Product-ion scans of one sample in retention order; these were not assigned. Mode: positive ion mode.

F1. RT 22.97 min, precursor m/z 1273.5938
      Mass  intensity
=====================
  581.2426       1000
  637.3065        284
  525.1785        265
  393.0863         55
  469.1055         50

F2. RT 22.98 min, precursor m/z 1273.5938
      Mass  intensity
=====================
  637.3862       1000
  581.3494        408
  525.2637        148

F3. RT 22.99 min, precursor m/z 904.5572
      Mass  intensity
=====================
  581.2421       1000
  525.1790        502
  393.0860        259
  337.0234        158
  469.1173         84
  637.3047         83

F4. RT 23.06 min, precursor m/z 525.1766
      Mass  intensity
=====================
  468.9645       1000
  239.7480        634
  295.7984        151
  337.6982        103
  412.9742         66
  238.9586         58
  227.7469         57
  283.7097         47
  414.6693         46
  393.7910         46
  313.7530         32

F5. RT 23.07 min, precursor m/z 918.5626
      Mass  intensity
=====================
  582.2449       1000
  583.2474        824
  526.1822        542
  581.2419        402
  527.1848        326
  525.1786        274
  393.0856        273
  394.0891        222
  337.0232        214
  395.0908         98
  338.0265         92
  638.3079         86
  639.3102         86
  470.1192         78

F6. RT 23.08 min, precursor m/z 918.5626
      Mass  intensity
=====================
  639.3165       1000
  638.3828        958
  637.4229        349
  281.2085         57
  280.1915         53
  582.3076         39
  639.9527         32

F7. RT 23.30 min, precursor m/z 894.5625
      Mass  intensity
=====================
  582.2446       1000
  583.2473        892
  639.3104        759
  638.3077        598
  659.2859        334
  493.1115        330
  581.2418        326
  256.2631        159
  637.3041        142
  257.2669        129
  526.1830        115
  527.1849         99
  660.2878         60
  525.1784         56

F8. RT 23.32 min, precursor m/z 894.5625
      Mass  intensity
=====================
  639.3351       1000
  638.3729        837
  637.4116        225
  659.3356         46

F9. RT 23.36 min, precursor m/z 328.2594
      Mass  intensity
=====================
  310.2774       1000
  328.2579        946
  267.2366        847
  309.2765        267
  255.1448        241
  268.1243        235
  311.1800        172
  256.1408        153
  282.2119        116
  293.2354         50
  274.2125         50

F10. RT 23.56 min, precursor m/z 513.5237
      Mass  intensity
=====================
  257.2665       1000
  256.2630        515
  258.2693        514
  128.9536         47
  302.9774         40
  242.9637         39
  316.1449         39
  364.6775         38
  411.3224         38
  462.9573         37
  423.4481         34
  320.2816         34
   90.8853         33

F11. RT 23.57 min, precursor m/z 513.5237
      Mass  intensity
=====================
  257.2827       1000
  258.2604        531
  256.2887        509

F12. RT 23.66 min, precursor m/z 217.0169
      Mass  intensity
=====================
  157.0558       1000
  199.2257        823
  173.1239        719
  155.1083        494
  161.1794        273
  175.1349        203
  133.1446        196
  176.0819        159
  147.1193        110
  119.1243         93
  189.1949         85
  121.0380         68
  115.0836         54
  157.9723         50

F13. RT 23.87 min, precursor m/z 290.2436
      Mass  intensity
=====================
  272.2241       1000
  271.2620        646
  273.1577        198
  191.1631        177
  177.1546        143
  149.1617        138
  163.1563        114
  173.1799         89
  121.0619         81
  202.1143         79
  178.1518         76
  189.1976         76
  135.1317         73
  205.2000         70

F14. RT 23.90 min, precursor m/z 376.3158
      Mass  intensity
=====================
  376.3185       1000
  293.1858          5

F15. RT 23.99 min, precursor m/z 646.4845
      Mass  intensity
=====================
  534.4109       1000
  631.5308        279
  518.4508        222
  599.5471        203
  475.4839        134
  541.5269        122
  492.4370        103
  517.4257         59
  526.3419         57
  574.5289         46
  560.6425         43
  432.4174         42
  431.4342         40
  628.5301         32

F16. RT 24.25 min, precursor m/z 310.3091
      Mass  intensity
=====================
  292.2773       1000
  293.2670        583
  280.3259        500
  240.1983        298
  212.2090        292
  226.1732        195
  254.2939        189
  275.3196        170
  268.2193        168
  184.1776        138
  265.2569        118
  250.1691        107
   81.0194         99
  170.1234         95

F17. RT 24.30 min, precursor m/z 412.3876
      Mass  intensity
=====================
  352.3527       1000
  394.4335        417
  395.3288        205
  327.2144        201
  217.0354        166
  218.0015        102
  367.3157         61
  354.3712         44
  301.1879         43
  337.8852         37
  376.3885         34

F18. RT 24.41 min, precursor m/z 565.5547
      Mass  intensity
=====================
  283.2416       1000
  282.2780        517
  284.2357        496
  266.2341         35

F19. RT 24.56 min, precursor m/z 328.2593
      Mass  intensity
=====================
  328.2606       1000
  310.3100         94
  282.3145         46
  267.2678         27
  282.2789         10
  280.3015          7
  300.2897          7
  268.2982          6

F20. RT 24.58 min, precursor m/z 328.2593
      Mass  intensity
=====================
  310.3264       1000
  267.3277         44
  311.2168         34
  309.7032         33

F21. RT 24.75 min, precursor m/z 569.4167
      Mass  intensity
=====================
  288.2924       1000
  551.5049        201
  552.5340        102
  509.5038         99
  428.4533         79
  429.4166         38
  287.3118         37
  285.3481         35
  288.9717         30

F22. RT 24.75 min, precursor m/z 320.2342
      Mass  intensity
=====================
  320.2527       1000
  319.2147        110
  319.3117         54
  320.1408         43
  320.1813         13
  319.1727         12

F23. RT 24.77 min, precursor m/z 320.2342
      Mass  intensity
=====================
  302.3326       1000
  303.2209        665
  263.2437        459
  260.1305        270
  175.0989        229
  276.1975        201
  264.1792        181
  301.3457        162
  245.2435        155
  275.2328        149
  205.2344        145
  249.2978        145
  237.2114        126
  193.1305        120

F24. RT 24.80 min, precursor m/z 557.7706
      Mass  intensity
=====================
  539.4390       1000
  540.4633        996
  515.2072        462
  483.3589        288
  497.2071        228
  541.4943        201
  416.8147        198
  522.4908        191
  469.4840        186
  425.3286        185
  521.5333        174
  512.4794        162
  277.1333        150
  473.0775        146

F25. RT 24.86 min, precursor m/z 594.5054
      Mass  intensity
=====================
  346.2078       1000
  313.2358        850
  344.1924        421
  282.2789        331
  263.2368        222
  280.2635        189
  313.7370        168
  245.2262        104
  362.2027         90
  347.2114         82
  248.0985         78
  264.1808         77
  265.2526         70
  234.0830         64

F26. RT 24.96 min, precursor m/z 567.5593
      Mass  intensity
=====================
  284.2722       1000
  549.4457        948
  283.2701        892
  507.4256        405
  495.5774        258
  493.3957        179
  509.5171        148
  282.3305        124
  479.4219        122
  435.4948        119
  465.3842        108
  477.4265        105
  550.7446         90
  535.4945         81

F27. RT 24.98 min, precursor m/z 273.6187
      Mass  intensity
=====================
  255.1504       1000
  257.2855        793
  203.1895        501
  256.2274        447
  213.2608        265
  239.2562        261
  137.0837        210
  147.0438        175
  196.1667        163
  143.1382        139
  245.1384        138
  149.0992        138
  229.0559        136
  187.1414        128

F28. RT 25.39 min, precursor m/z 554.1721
      Mass  intensity
=====================
  537.4991       1000
  283.2701        399
  536.4625        353
  284.2827        278
  271.2544        226
  282.3040        139
  272.2879        135
  270.2593         86
  535.5514         80
  285.2914         56
  369.3811         53
  273.3029         47
  493.5101         45

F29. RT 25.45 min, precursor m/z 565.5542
      Mass  intensity
=====================
  283.2731       1000
  284.2570        553
  282.2786        528
  266.2496         37

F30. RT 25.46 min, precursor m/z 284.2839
      Mass  intensity
=====================
  266.2616       1000
  248.2457        569
  267.2106        109
  249.2899         62
  164.1122         33

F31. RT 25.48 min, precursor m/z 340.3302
      Mass  intensity
=====================
  322.2948       1000
  312.3416        219
  323.2495        210
  298.1845         89
  280.2927         86
  186.0114         85
  256.2747         76
  266.2458         73
  310.3664         72
  269.1906         54
  305.3142         54
  284.2464         52
  228.0636         50
  325.0301         45

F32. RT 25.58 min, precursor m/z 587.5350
      Mass  intensity
=====================
  531.2625       1000
  532.2628        128
  399.1730        107
  128.9545         54
  491.2573         46
  546.3034         45
  228.9126         44
  171.0399         43
  532.6887         43
  149.0561         42
  485.0738         41
  207.1557         39
  113.1384         37

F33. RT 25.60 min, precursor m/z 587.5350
      Mass  intensity
=====================
  531.3087       1000
  569.4767        402
  532.2878        286
  570.4543        226
  530.5831        166
  446.5095        128
  529.6950        100
  306.1961         95
  502.2192         83
  513.4211         70
  578.9427         62
  528.4508         61
  527.4745         61
  551.4380         60

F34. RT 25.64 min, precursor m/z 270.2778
      Mass  intensity
=====================
  270.2775       1000
  102.0770        250
  200.2082        114
  116.0250         85
  130.1192         83
  158.1089         72
  186.1630         63
   83.0746         43
   74.0403         42
  163.0812         41
  149.0443         35
  114.1127         35
  144.0617         34
   97.0467         33

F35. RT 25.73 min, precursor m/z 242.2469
      Mass  intensity
=====================
  225.1516       1000
  224.1653        708
  207.1283        391
  182.1920        275
  200.1464        241
  206.2368        199
   88.0594        152
  172.1360        137
  128.1604        125
  102.0767        116
  214.2565         87
  110.9896         76
  153.1730         72
  122.0837         68

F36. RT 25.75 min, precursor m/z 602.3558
      Mass  intensity
=====================
  384.1839       1000
  165.9355        331
  219.1188         59
  241.0983         52
  320.2537         44
  392.4229         32

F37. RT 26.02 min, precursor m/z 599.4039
      Mass  intensity
=====================
  220.1775       1000
  219.1741        849
  221.1802        348
  128.9539         34

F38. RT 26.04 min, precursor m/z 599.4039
      Mass  intensity
=====================
  220.1389       1000
  219.1501        785
  221.1277        399
  582.4424        250
  581.7075        138
  525.6630         67
  526.4242         54

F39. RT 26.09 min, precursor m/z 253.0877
      Mass  intensity
=====================
  235.1448       1000
  194.9687        663
  211.0843        433
  192.9828        375
  236.2430        286
   59.0189        238
  196.1347        170
  217.2317        152
  169.0885         95
  138.1059         90
  123.1348         85
  109.0442         78
  234.1177         72
  179.1194         66

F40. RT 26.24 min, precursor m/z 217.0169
      Mass  intensity
=====================
  157.0417       1000
  173.0578        824
  154.9979        682
  199.1436        614
  175.1452        413
  175.9519        138
  157.9760        121
  111.0537        111
  129.1384         89
  133.0266         86
  189.2195         76
  119.1583         71
  199.9755         66
  147.1541         62

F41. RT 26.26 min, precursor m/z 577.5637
      Mass  intensity
=====================
  308.2793       1000
  296.2724        626
  282.2279        617
  559.5307        314
  560.5278        179
  270.3029        175
  517.4424        136
  291.2803        112
  265.2079         78
  569.0467         69
  522.3630         64
  518.4778         59
  503.5888         54
  519.5254         52

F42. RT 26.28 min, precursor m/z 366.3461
      Mass  intensity
=====================
  348.3123       1000
  324.3425        437
  349.2519        224
  282.2876        186
  268.2231        183
  310.1975        174
  254.2413        166
  226.2513        150
  296.3167        144
  212.1430        133
  240.2272        129
  330.3878        122
  198.1325        113
  308.3134        104

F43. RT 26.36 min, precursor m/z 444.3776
      Mass  intensity
=====================
  311.2795       1000
  427.3448        595
  176.9093        519
  426.3843        501
  384.3168        187
  429.0915        128
  326.2168        125
  386.2909        107
  325.2974        107
  365.4119        103
  428.2512         76
  387.4710         70
  371.2722         58
  335.3167         56

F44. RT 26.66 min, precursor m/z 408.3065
      Mass  intensity
=====================
  250.1447       1000
  221.1494        832
  391.3513        735
  266.0846        651
  390.3777        629
  362.3433        543
  348.2697        258
  222.1096        237
  249.2621        158
  363.3190        140
  220.2321        117
  349.3883        104
  366.3971         71
  327.3644         67

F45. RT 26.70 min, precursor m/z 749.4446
      Mass  intensity
=====================
  696.4755       1000
  689.5034        586
  731.5220        481
  740.5648        317
  688.3165        276
  564.7087        261
  664.4197        221
  651.7208        185
  714.6135        174
  698.5139        147
  510.4083        142
  705.4966        130
  630.3469        126
  717.6451        122

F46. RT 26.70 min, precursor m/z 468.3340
      Mass  intensity
=====================
  296.3213       1000
  295.3183        615
  294.3149        606
  468.3342        585
  314.3320        532
  450.3238        486
  313.3289        280
  312.3252        204
  394.2975        190
  449.3221         76
  393.2951         73
  164.9209         34

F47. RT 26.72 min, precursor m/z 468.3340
      Mass  intensity
=====================
  450.4152       1000
  449.4300        265
  425.3955        102
  313.3795         89
  312.3802         52
  448.4749         39
  451.4236         35

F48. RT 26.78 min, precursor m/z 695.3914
      Mass  intensity
=====================
  637.3403       1000
  581.2776        320
  695.3940        148
  353.1873        129
  525.2182         47
  449.2368         30

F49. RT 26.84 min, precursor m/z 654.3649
      Mass  intensity
=====================
  637.3552       1000
  636.5646        183
  596.4861         37
  569.2817         33

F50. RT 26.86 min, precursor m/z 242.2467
      Mass  intensity
=====================
  225.1883       1000
  224.1685        589
  183.0595        270
   88.0915        221
  184.1061        183
  182.0464        180
  207.1358        120
  127.9868         86
  102.1185         70
  170.1339         67
  196.1505         66
  112.0727         62
  155.0702         61
  153.1206         50

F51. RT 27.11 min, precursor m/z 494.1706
      Mass  intensity
=====================
  476.4122       1000
  475.3695        878
  339.3805        183
  436.3687        102
  477.3748        101
  340.3843         66
  338.3933         65
  409.4420         56
  448.4482         54
  458.4965         47
  434.4750         44
  433.5075         44
  408.7696         40
  449.4364         35

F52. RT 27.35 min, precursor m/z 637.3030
      Mass  intensity
=====================
  637.3002       1000
  581.2388        531
  525.1776        125
  353.1872         90
  393.0858         67
  133.0859         49
  581.3252         22
  177.1121         22

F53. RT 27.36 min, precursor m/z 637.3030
      Mass  intensity
=====================
  581.3068       1000
  629.0217        114
  353.1797         68
  525.2310         51
  393.1146         33

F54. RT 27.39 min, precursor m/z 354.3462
      Mass  intensity
=====================
  336.3389       1000
  103.0690        888
  337.2846        717
  175.1076        693
  354.3511        449
  319.3182        226
  266.9936        197
  318.3546         90
  284.8705         78
  299.2608         67
  310.2184         60
  290.2419         55
  312.3472         54
  291.3450         50

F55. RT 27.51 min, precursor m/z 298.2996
      Mass  intensity
=====================
  281.2592       1000
  263.2711        503
  280.2535        133
  262.2691         31

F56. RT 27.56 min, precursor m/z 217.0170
      Mass  intensity
=====================
  199.1089       1000
  156.9974        997
  173.0096        451
  155.0640        429
  175.9707        279
  175.1281        140
  189.1541        137
  156.1780         81
  114.9671         76
  114.1494         73
  157.8853         64
  200.1831         62
  133.0445         43
   95.0262         42

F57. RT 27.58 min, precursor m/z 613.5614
      Mass  intensity
=====================
  613.5549       1000
  596.4857        837
  502.4903        362
  595.4529        344
  475.5357        142
  597.4942        117
  555.4485        109
  357.1393        104
  527.6442         98
  501.4693         98
  529.2316         78
  528.3935         72
  343.1230         65
  358.2072         64

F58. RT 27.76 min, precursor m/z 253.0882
      Mass  intensity
=====================
  235.1417       1000
  195.0668        432
  211.0607        410
  193.0297        332
  217.1795        267
   59.0292        232
  196.2069        192
  236.2333        147
  207.2508        115
  151.1483         99
  138.1259         86
  137.0493         61
  169.0515         61
   95.0188         57

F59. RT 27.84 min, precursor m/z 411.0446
      Mass  intensity
=====================
  216.9302       1000
  393.3703        391
  339.2783        304
  392.3795        183
  357.2239         99
  351.3013         83
  326.0810         80
  368.8987         69
  355.1759         67
  327.2147         47
  394.4593         41
  375.3652         40
  298.3036         34
  329.2118         34

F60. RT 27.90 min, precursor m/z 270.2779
      Mass  intensity
=====================
  228.1870       1000
  253.2210        507
  252.1790        390
  186.1984        294
  158.1158        224
  214.2343        190
  172.1436        177
  200.1951        172
   85.0958        151
  130.1292        136
  235.2708        101
  102.0354         99
  111.1076         93
  144.1852         72

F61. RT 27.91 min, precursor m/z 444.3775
      Mass  intensity
=====================
  300.3257       1000
  426.4296        629
  311.2937        355
  296.3314        353
  109.1011        298
  128.9532        144
  341.0185        126
  325.3059        101
  164.9206         97
  387.0775         94
  197.0575         91
  268.0035         91
  149.0553         90
  396.3138         90

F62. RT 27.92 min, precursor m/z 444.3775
      Mass  intensity
=====================
  426.4262       1000
  300.3481        743
  427.3830        365
  388.2664        160
  325.2605        123
  359.1077        120
  429.1594        116
  387.3266         87
  386.4254         87
  384.2996         86
  296.3558         85
  341.0704         79
  381.1544         77
  311.3330         76

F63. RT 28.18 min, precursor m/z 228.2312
      Mass  intensity
=====================
  211.1258       1000
  193.1071        869
  175.0756        368
  210.1414        177

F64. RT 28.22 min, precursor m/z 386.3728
      Mass  intensity
=====================
  368.3483       1000
  369.3656        133
  300.3648         59
  304.2785         52
  326.2948         49
  327.1937         38
  325.3777         38
  328.2477         34
  217.0383         31

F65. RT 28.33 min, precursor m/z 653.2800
      Mass  intensity
=====================
  597.2888       1000
  369.2065        137
  541.2463        120
  447.2132         42
  597.9355         39
  329.1232         31

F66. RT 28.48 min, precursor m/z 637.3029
      Mass  intensity
=====================
  581.2413       1000
  525.1784        374
  393.0855        156
  637.3027        142
  337.0229         65
  469.1156         39

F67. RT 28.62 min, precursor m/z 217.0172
      Mass  intensity
=====================
  157.0583       1000
  155.0643        678
  199.1004        621
  173.1377        583
  175.9439        272
  189.1175        200
  175.0920        136
  158.0559        130
  111.1335         96
  129.1266         92
  115.0963         85
  114.1340         61
  200.0316         59
  147.1765         56

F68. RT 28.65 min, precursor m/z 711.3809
      Mass  intensity
=====================
  369.1822       1000
  447.1683        281
  711.3754         85
  520.2465         61
  405.8313         36
  177.9079         35
  173.8494         33
  673.6042         32
  680.0132         32
  245.0683         32
  132.0833         31
  195.8912         31

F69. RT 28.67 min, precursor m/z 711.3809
      Mass  intensity
=====================
  653.3589       1000
  369.1942        198
  693.5217         51
  694.6072         38
  651.6219         31

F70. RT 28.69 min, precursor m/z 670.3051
      Mass  intensity
=====================
  653.4122       1000
  614.3263        599
  652.5920        195
  585.0650         84
  612.4896         83
  613.5366         66
  609.7888         65
  370.2154         51
  615.1887         41
  651.6360         39
  369.2120         35
  626.3002         32
  558.3809         32

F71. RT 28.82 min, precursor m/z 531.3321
      Mass  intensity
=====================
  513.3701       1000
  514.3428        295
  473.1687        212
  471.1772        178
  495.5099        157
  522.5576        155
  446.0715        150
  472.1368        101
  446.9651         98
  361.3290         88
  403.3795         84
  475.3900         80
  489.3485         77
  414.8902         75

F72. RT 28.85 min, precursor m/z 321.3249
      Mass  intensity
=====================
  321.3205       1000
  303.2518        596
  263.1533        120
  243.1365         92
  239.0369         91
  261.0714         81
  149.0768         74
  304.2592         74
  247.2282         73
  293.3629         70
  279.1851         67
  237.1448         65
  191.1527         62
  205.1423         56

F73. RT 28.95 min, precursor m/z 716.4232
      Mass  intensity
=====================
  410.1667       1000
  207.0522        568
  548.1102        435
  660.4504        239
  604.4205        163
  191.0376        108
  508.1981         98
  698.5331         93
  699.6121         90
  150.9961         54
  659.6020         51
  658.7554         48
  184.0667         44
  510.4118         39

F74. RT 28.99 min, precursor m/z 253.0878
      Mass  intensity
=====================
  235.1593       1000
  211.0462        763
  195.0912        558
  192.9865        378
  196.1719        281
   59.0665        240
  236.1544        174
  217.2206        136
  169.0245        123
  207.2345         97
  151.0355         96
  225.2162         84
  234.2886         74
  167.2166         69

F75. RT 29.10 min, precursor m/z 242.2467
      Mass  intensity
=====================
  224.2086       1000
  225.2489        925
  200.0997        217
  182.0158        191
  201.2276        182
  198.1631        155
  187.1990        151
  138.1193        148
  207.2081        143
  165.1819        118
  169.0157        118
  181.1882        113
  197.0340        100
  196.0727         93

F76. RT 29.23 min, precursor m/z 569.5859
      Mass  intensity
=====================
  285.2975       1000
  284.2942        558
  286.3008        492
  164.9203         57
  128.9531         53

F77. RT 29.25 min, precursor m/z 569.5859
      Mass  intensity
=====================
  285.2439       1000
  286.2288        529
  284.2553        508

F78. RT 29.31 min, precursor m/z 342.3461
      Mass  intensity
=====================
  324.3254       1000
  282.3150        556
  300.3266         41
  298.3103         35

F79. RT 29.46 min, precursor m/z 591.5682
      Mass  intensity
=====================
  307.2441       1000
  308.2192        683
  306.2793        599
  573.5260        413
  574.4613        374
  531.5808        208
  506.3038        127
  534.3369         94
  532.3889         85
  507.3225         80
  529.4742         68
  575.4290         59
  505.3652         52
  249.0415         51

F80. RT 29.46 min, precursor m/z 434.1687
      Mass  intensity
=====================
  237.0789       1000
  163.0605         91
  128.9534         51
  385.1151         51
   98.9836         51

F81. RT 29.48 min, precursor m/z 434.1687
      Mass  intensity
=====================
  385.1382       1000
  237.0822        346
  417.2546        190
  415.4857         82
  384.2932         31

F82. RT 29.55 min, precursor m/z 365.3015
      Mass  intensity
=====================
  347.3927       1000
  307.3509        143
  329.2715        143
  305.3084        111
  277.2417         87
  165.1221         84
  348.3855         80
  297.2394         77
  309.2585         70
  123.0558         65
  303.2439         57
  111.0282         55
  207.1898         52
  291.1471         50

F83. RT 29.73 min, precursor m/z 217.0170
      Mass  intensity
=====================
  157.0576       1000
  199.1014        955
  155.0120        939
  173.0519        746
  176.0086        223
  175.0785        181
  147.1029        137
  157.9710        107
  161.0985         83
  128.9694         78
  114.1116         59
  189.1346         42
   95.0445         36
  159.0634         33

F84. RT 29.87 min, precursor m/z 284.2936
      Mass  intensity
=====================
  267.2367       1000
  266.1956        953
  249.2209        503
  248.2273        451
  247.2223         72
  102.0920         55
   88.0069         50
  199.2021         49
  150.1738         41
  111.0761         37
  186.1720         36
  200.2414         36
  171.1066         36
  135.1034         35

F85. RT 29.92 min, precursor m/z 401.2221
      Mass  intensity
=====================
  345.1617       1000
  383.3205        159
  346.2204         87
  384.3888         43
  311.2918         39
  289.0618         33

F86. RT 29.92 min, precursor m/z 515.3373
      Mass  intensity
=====================
  459.2651       1000
  441.2549        266
  403.2028        177
  347.1419         47
  128.9533         46
  385.1895         42

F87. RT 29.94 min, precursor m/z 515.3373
      Mass  intensity
=====================
  459.2684       1000
  497.4664        239
  441.2946        230
  498.3688        100
  496.6078         70
  455.2676         53
  430.2321         39
  456.3784         37
  457.3093         31

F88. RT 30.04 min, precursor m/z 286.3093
      Mass  intensity
=====================
  286.3098       1000
  268.2996         31

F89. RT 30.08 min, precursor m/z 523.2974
      Mass  intensity
=====================
  401.2350       1000
  325.1701        583
  116.9883        188
  221.0875        166
  193.0492        140
  505.3567        121
  309.2124         83
  297.1982         48
  463.2440         43
  445.4446         30

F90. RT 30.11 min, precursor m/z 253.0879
      Mass  intensity
=====================
  235.1620       1000
  210.9653        688
  195.0533        504
  192.9828        419
  196.1044        304
   59.0830        234
  217.2772        221
  236.1150        167
  138.1150        152
  137.1467        102
  179.0905         83
  197.1165         70
  191.1682         67
  139.0603         65

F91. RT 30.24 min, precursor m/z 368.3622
      Mass  intensity
=====================
  340.3923       1000
  350.3701        358
  351.3792         59
  309.2495         52
  326.2689         43
  332.3506         33
  308.2276         32

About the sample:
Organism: Homo sapiens
Acquired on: LTQ Orbitrap Velos
Method: lipidomics, positive mode
Material: Calu-3 2B4 cells
Time: 12 hours
Treatment: mock infection
Project: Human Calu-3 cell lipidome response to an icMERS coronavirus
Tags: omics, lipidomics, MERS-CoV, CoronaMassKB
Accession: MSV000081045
